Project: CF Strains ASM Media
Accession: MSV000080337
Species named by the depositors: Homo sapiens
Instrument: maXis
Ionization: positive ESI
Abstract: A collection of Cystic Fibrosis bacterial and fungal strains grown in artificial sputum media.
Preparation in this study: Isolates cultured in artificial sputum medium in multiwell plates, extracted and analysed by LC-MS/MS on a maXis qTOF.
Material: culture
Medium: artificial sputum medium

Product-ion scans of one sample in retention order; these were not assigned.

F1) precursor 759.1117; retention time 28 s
strong (>30%): 622.026 121.064
medium (5-30%): 623.033 138.092 93.077 121.090 220.041 122.062

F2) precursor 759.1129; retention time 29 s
strong (>30%): 622.030 121.064
medium (5-30%): 138.090 623.037 624.045 111.116
weak (<5%): 122.064 103.056 204.833 416.053 544.048

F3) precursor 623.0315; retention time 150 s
strong (>30%): 623.032 540.007 477.991 558.017 455.989
medium (5-30%): 413.975 475.994 351.960 393.974 415.969 331.956 289.940 476.990 395.966 541.009 354.939 353.957 331.006

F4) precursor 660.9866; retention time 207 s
strong (>30%): 245.112
medium (5-30%): 217.134 87.052 489.237 253.139 171.112 356.111 465.863 530.506 412.231 151.023 244.955 425.858 171.074 366.441 268.168 491.261 215.066

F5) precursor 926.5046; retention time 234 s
strong (>30%): 922.012 923.004 924.004
medium (5-30%): 363.198 685.405 644.170 924.061 209.097 643.986 665.684 554.330 340.145 668.888 304.980 177.051 712.341 341.172 373.173

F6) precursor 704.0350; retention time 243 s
strong (>30%): 644.007
medium (5-30%): 645.012 536.309 216.132 520.835 391.156 86.095 684.374 569.967 596.970 193.044 166.087 570.233 642.869 644.119 488.270 410.924 520.889

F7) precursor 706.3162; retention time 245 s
strong (>30%): 644.011
medium (5-30%): 645.024 157.062 136.073 361.042 616.018 440.272 508.174 487.111 575.324 462.975 467.757 241.084 564.815 388.099 458.989 647.858 580.049

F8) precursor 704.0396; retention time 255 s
strong (>30%): 644.011
medium (5-30%): 645.006 116.067 504.975 523.802 211.108 351.135 575.100 361.201 311.156 411.924 646.022 136.080 529.193 530.218 303.174 462.270 695.297

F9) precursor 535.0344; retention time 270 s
strong (>30%): 348.975 302.987 188.073 278.986 305.002
medium (5-30%): 301.978 293.961 187.068 321.002 303.986 319.992 282.979 300.993 347.968 277.979 349.980 294.959 158.991

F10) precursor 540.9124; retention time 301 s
strong (>30%): 352.946 381.033 354.945 379.033 540.916 380.038
medium (5-30%): 153.000 538.918 182.071 353.947 446.945 189.011 252.906 382.039 228.118 269.031 212.921 323.135

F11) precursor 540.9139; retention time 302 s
strong (>30%): 379.032 352.948 381.030 540.915 538.912 210.067 354.946 152.999
medium (5-30%): 380.033 353.950 202.951 200.950 299.110 182.075 355.947 210.103 154.005 382.035

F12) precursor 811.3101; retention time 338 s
strong (>30%): 425.135 426.143
medium (5-30%): 410.159 427.222 452.898 185.086 428.154 551.498 409.163 397.021 313.179 362.169 411.202 553.399 642.905 696.094 417.182 650.016

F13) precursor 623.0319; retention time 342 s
strong (>30%): 623.032 540.004 558.013 475.993 477.986
medium (5-30%): 393.971 415.971 541.007 455.986 457.978 413.976 351.959 248.981 331.958 353.956 409.161 478.990 292.928

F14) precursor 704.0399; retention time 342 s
strong (>30%): 644.008
medium (5-30%): 645.010 102.055 687.055 169.018 184.069 269.941 533.073 423.090 431.315 151.013 514.020 526.147 610.839 563.394 593.009 644.099 702.222

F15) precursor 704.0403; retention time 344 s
strong (>30%): 644.007
medium (5-30%): 565.567 409.201 700.022 242.283 558.812 369.189 436.250 222.888 545.871 663.049 563.497 671.249 632.053 622.037 360.045 312.947 435.254

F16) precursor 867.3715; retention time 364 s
strong (>30%): 453.169
medium (5-30%): 454.167 455.167 438.198 192.887 454.282 684.670 97.996 103.056 231.974 367.766
weak (<5%): 371.856 454.248 267.214 684.946 169.015 173.121 459.180

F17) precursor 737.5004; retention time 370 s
strong (>30%): 437.192 438.197
medium (5-30%): 737.498 164.990 644.021 213.121 439.224 179.101 192.887 574.166 116.040 195.108 454.185 622.038 103.873 153.998 247.075 78.992

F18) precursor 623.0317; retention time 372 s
strong (>30%): 623.034 540.005 558.016
medium (5-30%): 475.990 477.989 455.991 393.970 415.973 413.975 125.992 395.968 333.953 353.955 289.943 291.937 414.961 331.952 496.008

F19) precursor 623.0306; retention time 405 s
strong (>30%): 623.033 540.004 477.986 558.012
medium (5-30%): 415.971 475.998 621.418 455.987 413.975 541.019 331.949 309.951 289.943 351.962 393.973 247.934 354.936 540.068

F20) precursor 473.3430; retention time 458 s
strong (>30%): 473.345
medium (5-30%): 95.051 234.172 202.106 114.091 175.149 324.939 188.122 195.936 142.936 252.151 320.963 329.979 428.139 102.090 460.260 345.223 245.139

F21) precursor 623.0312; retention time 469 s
strong (>30%): 623.034 540.008
medium (5-30%): 477.986 558.017 475.989 455.987 321.240 415.972 393.968 457.979 541.008 351.961 559.019 248.976 331.954 264.265 352.957 413.981

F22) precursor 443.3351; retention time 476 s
strong (>30%): 443.332
medium (5-30%): 255.060 319.096 197.084 152.041 216.094 312.139 239.135 261.134 184.068 84.077 327.272 225.096 383.193 154.922 290.198 341.187 210.984

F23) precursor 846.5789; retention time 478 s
strong (>30%): 184.074
medium (5-30%): 661.623 185.076 843.696 162.105 117.091 788.528 463.271 179.130 204.086 339.280 150.981 684.650 635.251 183.125 264.275 283.030 781.583

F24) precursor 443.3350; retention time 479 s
strong (>30%): 443.337
medium (5-30%): 111.117 209.118 134.999 400.244 114.067 378.229 226.147 123.113 239.018 341.103 314.983 151.072 239.101 190.954 283.268 171.110 225.114

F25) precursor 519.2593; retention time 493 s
strong (>30%): 519.258
medium (5-30%): 363.175 419.243 360.340 148.030 343.209 463.301 517.322 308.108 87.039 227.125 305.151 181.081 364.169 124.083 349.272 381.172 461.032

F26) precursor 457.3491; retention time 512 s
strong (>30%): 457.348
medium (5-30%): 177.117 93.071 158.155 194.997 197.106 438.337 165.133 203.073 367.359 320.151 252.160 419.096 455.359 455.750 185.841 210.826 185.895

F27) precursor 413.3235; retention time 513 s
strong (>30%): 413.321
medium (5-30%): 134.111 411.396 125.003 105.068 123.082 346.299 280.910 327.078 393.109 353.255 328.075 405.318 133.066 241.199 135.112 145.099 184.071

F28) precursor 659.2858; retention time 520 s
strong (>30%): 659.288
medium (5-30%): 495.266 310.168 393.097 221.090 624.296 211.019 265.249 361.148 528.178 184.067 345.097 657.401 237.104 307.227 138.060 178.171 265.910

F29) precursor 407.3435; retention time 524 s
strong (>30%): 407.339 184.072
medium (5-30%): 264.267 184.095 289.183 296.216 125.012 177.106 167.034 230.131 265.271 182.082 164.133 330.257 80.946 266.289 405.183 247.241

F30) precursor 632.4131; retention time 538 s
strong (>30%): 632.414 460.270
medium (5-30%): 572.391 629.418 573.391 520.288 308.145 381.277 550.350 245.154 244.130 281.100 630.416 392.243 290.136 629.456 164.924 239.132

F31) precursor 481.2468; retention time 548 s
strong (>30%): 481.246
medium (5-30%): 425.187 275.072 428.776 466.275 145.066 405.204 426.195 229.140 197.112 465.314 186.935 167.883 310.119 223.111 200.079 443.212 144.045

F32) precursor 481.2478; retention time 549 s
strong (>30%): 481.249
medium (5-30%): 425.180 131.092 165.018 304.165 171.079 343.136 217.162 348.140 137.102 159.076 296.165 380.400 365.221 403.779 322.275 243.120 352.351

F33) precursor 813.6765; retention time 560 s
strong (>30%): 184.072
medium (5-30%): 264.270 185.077 124.998 350.179 86.095

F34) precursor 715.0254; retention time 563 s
strong (>30%): 577.518 184.073 578.527
medium (5-30%): 575.499 215.138 117.091 713.474 175.130 265.246 244.162 233.169 712.490 659.033 186.131 573.488 576.509 354.088 168.210

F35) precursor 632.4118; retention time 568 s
strong (>30%): 632.411 293.167
medium (5-30%): 572.390 460.270 211.094 570.209 105.086 262.143 389.056 520.289 371.159 278.171 87.042 255.158 380.268 448.265 545.353 629.432

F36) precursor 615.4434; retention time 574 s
strong (>30%): 615.443
medium (5-30%): 557.512 312.298 371.242 484.368 291.120 133.082 177.106 151.074 217.147 212.112 254.143 101.068 404.202 117.089 571.416 284.151 206.078

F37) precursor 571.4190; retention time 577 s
strong (>30%): 571.418
medium (5-30%): 116.017 311.288 569.313 568.570 569.359 221.040 353.172 312.321 125.099 315.194 236.193 283.234 300.263 371.169 211.057 284.292 132.084

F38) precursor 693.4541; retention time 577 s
strong (>30%): 693.455
medium (5-30%): 691.511 551.499 691.428 505.346 211.094 184.073 138.056 506.356 239.238 560.383 95.084 185.088 536.512 159.167 175.138 437.214
weak (<5%): 269.174

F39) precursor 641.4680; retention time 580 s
strong (>30%): 280.153 477.319 234.151 298.163 410.290
medium (5-30%): 478.323 244.127 639.443 262.147 281.154 253.142 217.125 91.059 216.137 283.262 638.376 161.101 340.168

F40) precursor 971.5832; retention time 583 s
strong (>30%): 971.579 259.171
medium (5-30%): 938.600 967.451 968.598 616.398 473.198 440.237 184.075 459.142 146.982 899.540 145.099 575.209 732.418 260.173 225.071 292.294

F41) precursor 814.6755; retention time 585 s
strong (>30%): 184.073
medium (5-30%): 616.600 264.267 617.603 635.611 634.615 796.655 797.681 676.641 282.285 370.371 604.598 252.267
weak (<5%): 619.618 183.989 265.265 283.277 276.159

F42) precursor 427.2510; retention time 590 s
strong (>30%): 180.978 214.984 229.002 194.996 213.007 164.985 197.010 179.001 198.988 265.071 180.001 232.994 198.013
medium (5-30%): 217.002 210.992 196.973 195.996 230.001

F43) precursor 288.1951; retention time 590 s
strong (>30%): 175.063 288.199 186.054 147.068 188.071
medium (5-30%): 286.180 146.063 130.065 202.083 176.067 187.055 177.077 118.063 160.075 217.138 148.093 186.089 194.905

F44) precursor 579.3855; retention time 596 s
strong (>30%): 579.386
medium (5-30%): 467.260 469.281 117.096 465.248 87.043 177.151 564.363 242.280 462.356 210.105 277.218 255.228 308.151 354.279 577.372 411.211 468.258

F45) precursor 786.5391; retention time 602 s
strong (>30%): 184.073
medium (5-30%): 782.565 783.571 203.127 270.709 233.174 390.756 146.983 784.574 214.149 189.077 331.236 193.144 117.088 337.087 551.504 224.148 265.188

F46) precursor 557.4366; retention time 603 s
strong (>30%): 557.436
medium (5-30%): 311.289 138.135 513.331 312.943 443.233 414.300
weak (<5%): 269.295 162.117 415.199 339.276 520.500 177.109 144.081 379.164 487.291 312.297 151.072

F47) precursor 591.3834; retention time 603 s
strong (>30%): 591.381 310.310 211.059 479.261
medium (5-30%): 285.127 531.362 419.242 175.038 309.333 165.055 307.112 267.117 589.349 195.058 201.075 418.226 193.046 262.116

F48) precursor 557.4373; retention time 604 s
strong (>30%): 557.437
medium (5-30%): 443.229 448.265 81.073 363.217 133.084 152.104 247.988 203.122 517.234 219.135 158.078 260.235 445.412 122.073 421.350 250.216 540.438

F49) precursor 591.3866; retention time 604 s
strong (>30%): 591.383 213.073 310.307 229.070 531.366
medium (5-30%): 481.279 588.544 211.059 311.320 139.073 193.049 589.424 89.057 305.265 214.081 420.245 139.973 147.040

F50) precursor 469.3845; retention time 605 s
strong (>30%): 469.385
medium (5-30%): 241.094 290.073 85.104 466.515
weak (<5%): 321.144 187.062 428.805 268.125 355.312 183.065 69.907 165.100 242.283 329.177 90.065 264.320 95.086

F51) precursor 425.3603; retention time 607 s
strong (>30%): 425.358
medium (5-30%): 368.381 282.335 104.011 121.059 292.278 147.123 385.180 121.096
weak (<5%): 212.947 381.270 191.133 414.887 419.830 423.187 133.098 332.127 245.055

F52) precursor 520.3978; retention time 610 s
strong (>30%): 250.144 520.394 232.133 163.112
medium (5-30%): 188.102 278.140 251.148 149.095 296.150 256.949 402.338 222.111 192.120 233.139 305.178 95.049 147.077 322.267

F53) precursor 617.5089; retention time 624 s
strong (>30%): 540.006 477.990 540.018 133.086 617.507 558.025 615.448 87.042 99.055 254.923 290.797 201.157 246.925 455.986 125.992 212.917 353.366 419.409

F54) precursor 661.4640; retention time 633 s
strong (>30%): 661.459 659.346
medium (5-30%): 489.358 551.324 405.228 490.355 383.239 658.668 264.268 607.388 261.161 659.448 221.138 439.210 523.470 488.046 195.100 584.405

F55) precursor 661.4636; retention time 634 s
strong (>30%): 661.463
medium (5-30%): 489.358 405.229 591.487 508.358 265.273 462.356 609.401 391.279 563.390 467.285 195.105 523.506 282.289 468.364 454.173 81.069 136.064

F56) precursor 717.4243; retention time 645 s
strong (>30%): 669.406 702.403 703.404 264.267 670.404 518.488 575.499 577.525 717.425
medium (5-30%): 184.075 519.502 576.501 506.492 687.407 497.277 578.528 265.273 671.400

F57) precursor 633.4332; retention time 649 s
strong (>30%): 633.436 521.306
medium (5-30%): 409.193 579.390 163.002 631.401 523.319 349.187 468.334 523.061 251.261 153.050 400.232 223.061 497.290 509.305 296.275 428.262

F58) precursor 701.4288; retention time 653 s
strong (>30%): 701.428
medium (5-30%): 87.042 264.269 282.274 252.266 699.451 163.149 313.696 322.228 620.685 563.503 118.100 698.971 145.085 200.125 244.172 546.360 206.141

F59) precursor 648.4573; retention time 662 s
strong (>30%): 264.267 282.278
medium (5-30%): 286.144 229.070 193.051 535.317 322.166 265.269 211.065 646.612 304.155 149.058 240.141 245.114 397.144 312.135 113.131 87.015

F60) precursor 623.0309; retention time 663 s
strong (>30%): 623.032 540.004 558.020 477.991
medium (5-30%): 475.997 413.975 415.975 393.967 269.928 264.268 619.367 621.478 233.907 110.057 130.059 252.268 125.992 250.257

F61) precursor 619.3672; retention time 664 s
strong (>30%): 619.369 540.006 477.988 475.997 616.567
medium (5-30%): 515.321 413.975 290.932 476.982 617.400 455.984 331.009 349.965 175.128 331.956 558.022 393.977 103.056

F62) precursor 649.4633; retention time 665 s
strong (>30%): 264.267 649.466 647.446
medium (5-30%): 537.334 265.269 497.278 229.071 95.088 378.227 611.588 213.072 479.256 471.234 211.060 211.086 446.416 587.431 139.079

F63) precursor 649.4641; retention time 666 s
strong (>30%): 649.466 264.268 647.444
medium (5-30%): 253.263 211.057 263.254 537.334 589.447 252.262 265.272 282.282 213.074 242.282 193.044 589.474 286.139 450.385 90.052

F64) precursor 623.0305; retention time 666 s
strong (>30%): 623.032 540.006 477.991 475.996
medium (5-30%): 558.021 415.968 540.996 620.380 393.971 455.987 282.282 264.266 621.432 125.990 497.299 478.938 416.960 559.018

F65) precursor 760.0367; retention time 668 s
strong (>30%): 184.073
medium (5-30%): 177.116 175.135 190.142 302.206 661.630 757.552 200.118 591.651 303.223 235.161 339.281 617.536 371.237 101.086 122.102 229.137 409.270

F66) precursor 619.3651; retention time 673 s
strong (>30%): 540.004 619.369 477.985 558.016 413.981
medium (5-30%): 127.988 331.959 371.148 475.994 617.585 415.977 262.248 311.949 351.959 395.968 101.058 415.009 455.991

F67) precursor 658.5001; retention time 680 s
strong (>30%): 658.496 656.488 544.358
medium (5-30%): 118.968 225.070 546.374 230.261 656.586 241.103 550.676 151.150 587.528 158.961 297.203 545.408 626.987 656.408 197.078

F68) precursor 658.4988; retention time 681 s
strong (>30%): 658.499 656.484
medium (5-30%): 544.360 546.375 227.085 545.363 177.093 243.086 549.345 197.079 207.098 547.374 283.267 544.465 320.115 226.955 225.073 269.096

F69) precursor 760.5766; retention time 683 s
strong (>30%): 184.072
medium (5-30%): 83.052 117.106 284.805 107.966 640.909 255.167 473.427 95.084 289.122 219.977 321.229 661.361 305.178 563.031 645.578 265.261 509.299

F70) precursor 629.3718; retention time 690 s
strong (>30%): 629.371
medium (5-30%): 325.326 218.970 255.114 300.064 329.120 553.333 584.203 472.244 544.772 437.044 299.052 627.250 293.050 176.100 316.014 611.572
weak (<5%): 309.178

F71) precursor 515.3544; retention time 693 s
strong (>30%): 515.350
medium (5-30%): 256.261 119.085 257.264 124.125 334.988 189.006 175.030 184.888 142.119 302.207 402.315 151.145 121.083 381.804 412.094 343.825 399.401

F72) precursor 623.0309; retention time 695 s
strong (>30%): 540.004 623.036 558.015
medium (5-30%): 413.969 477.996 455.987 264.272 292.989 602.014 292.917 309.965 351.962 393.977 494.013 620.362 479.129 414.966 620.498

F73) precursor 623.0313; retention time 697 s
strong (>30%): 540.007 623.033
medium (5-30%): 559.039 477.985 620.499 558.027 411.987 620.374 475.991 338.346 621.384 455.991 503.289 244.160 125.994 457.980 463.028 245.207

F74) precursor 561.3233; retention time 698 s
strong (>30%): 561.325 559.385
medium (5-30%): 559.516 515.328 163.109 327.341 425.707 516.321 282.286 492.541 309.325 322.243 337.164 373.223 391.444 558.508 341.151 143.016
